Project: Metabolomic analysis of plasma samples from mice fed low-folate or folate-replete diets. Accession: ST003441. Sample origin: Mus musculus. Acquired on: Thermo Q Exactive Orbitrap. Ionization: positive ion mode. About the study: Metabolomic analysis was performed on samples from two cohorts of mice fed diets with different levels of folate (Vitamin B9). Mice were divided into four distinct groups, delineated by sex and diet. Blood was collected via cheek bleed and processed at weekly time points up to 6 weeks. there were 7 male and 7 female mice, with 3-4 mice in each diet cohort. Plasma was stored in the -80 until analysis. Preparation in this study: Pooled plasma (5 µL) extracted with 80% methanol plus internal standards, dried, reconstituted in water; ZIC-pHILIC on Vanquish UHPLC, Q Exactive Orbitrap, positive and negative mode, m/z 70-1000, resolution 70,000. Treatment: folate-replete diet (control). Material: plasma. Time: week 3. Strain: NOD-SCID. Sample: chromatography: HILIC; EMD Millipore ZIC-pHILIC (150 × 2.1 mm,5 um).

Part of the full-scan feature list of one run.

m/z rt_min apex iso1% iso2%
447.347 2.58 1.4e5 - -
249.185 2.58 1.1e5 - -
243.149 2.58 9.6e4 - -
139.075 2.58 8.3e4 - -
135.096 2.60 1.1e5 - -
89.729 2.60 1.0e5 - -
229.199 2.60 1.0e5 - -
126.091 2.60 9.5e4 - -
235.118 2.60 9.5e4 - -
244.191 2.62 5.2e5 - -
230.175 2.62 8.7e4 - -
211.108 2.62 8.4e4 - -
137.071 2.62 8.2e4 - -
106.086 2.62 7.6e4 - -
168.123 2.64 1.0e6 8 -
116.016 2.64 2.4e5 - -
258.170 2.64 1.4e5 - -
198.185 2.64 1.2e5 - -
87.623 2.64 1.2e5 - -
180.175 2.64 9.6e4 - -
118.086 2.66 8.7e5 7 -
85.076 2.66 3.5e5 - -
73.076 2.66 1.9e5 - -
816.699 2.66 1.1e5 - -
133.101 2.66 1.0e5 - -
175.148 2.66 1.0e5 - -
796.618 2.66 8.8e4 - -
251.037 2.68 3.3e5 - -
775.602 2.68 9.1e4 - -
206.139 2.70 1.4e5 - -
702.561 2.70 1.2e5 - -
212.016 2.70 1.1e5 - -
180.102 2.70 1.0e5 - -
76.039 2.72 5.7e5 - -
137.082 2.72 1.2e5 - -
136.076 2.72 9.0e4 - -
124.076 2.72 8.8e4 - -
745.557 2.72 7.6e4 - -
85.065 2.74 1.9e5 - -
183.113 2.74 1.4e5 - -
195.084 2.76 4.7e5 - -
91.054 2.76 3.8e5 - -
420.331 2.76 7.8e4 - -
235.108 2.76 7.7e4 - -
139.112 2.76 7.7e4 - -
132.102 2.78 4.8e5 - -
127.039 2.78 3.2e5 - -
212.080 2.78 1.4e5 - -
253.191 2.78 1.1e5 - -
199.108 2.78 9.3e4 - -
117.091 2.80 8.2e5 - -
202.189 2.80 5.0e5 - -
131.070 2.80 1.2e5 - -
83.049 2.80 1.2e5 - -
87.062 2.80 9.4e4 - -
872.767 2.80 9.1e4 - -
199.097 2.80 8.9e4 - -
88.039 2.80 8.8e4 - -
97.065 2.80 7.8e4 - -
148.097 2.80 7.7e4 - -
202.107 2.82 2.4e5 - -
175.087 2.82 2.2e5 - -
186.076 2.82 1.8e5 - -
136.100 2.82 1.3e5 - -
225.123 2.82 8.0e4 - -
154.123 2.82 7.3e4 - -
158.045 2.84 8.9e5 - -
162.076 2.84 7.9e5 8 -
101.060 2.84 7.8e5 - -
102.091 2.84 5.9e5 - -
85.065 2.84 2.5e5 - -
137.082 2.84 1.4e5 - -
304.165 2.84 1.2e5 - -
141.066 2.84 1.1e5 - -
138.066 2.84 1.1e5 - -
807.632 2.84 9.8e4 - -
181.097 2.86 3.2e5 - -
246.187 2.86 1.6e5 - -
151.112 2.86 1.3e5 - -
87.623 2.86 9.7e4 - -
124.039 2.86 9.1e4 - -
244.118 2.86 7.8e4 - -
89.729 2.86 7.4e4 - -
114.055 2.86 7.2e4 - -
226.068 2.88 5.8e5 - -
245.095 2.88 5.1e5 - -
203.178 2.88 3.5e5 - -
139.087 2.88 1.3e5 - -
137.096 2.88 9.6e4 - -
167.101 2.88 8.3e4 - -
92.732 2.88 7.3e4 - -
280.162 2.88 7.1e4 - -
205.090 2.90 1.9e5 - -
198.112 2.90 1.3e5 - -
123.117 2.90 1.2e5 - -
788.671 2.90 9.1e4 - -
232.118 2.90 9.1e4 - -
87.063 2.90 7.9e4 - -
202.102 2.92 2.9e5 - -
225.069 2.92 1.2e5 - -
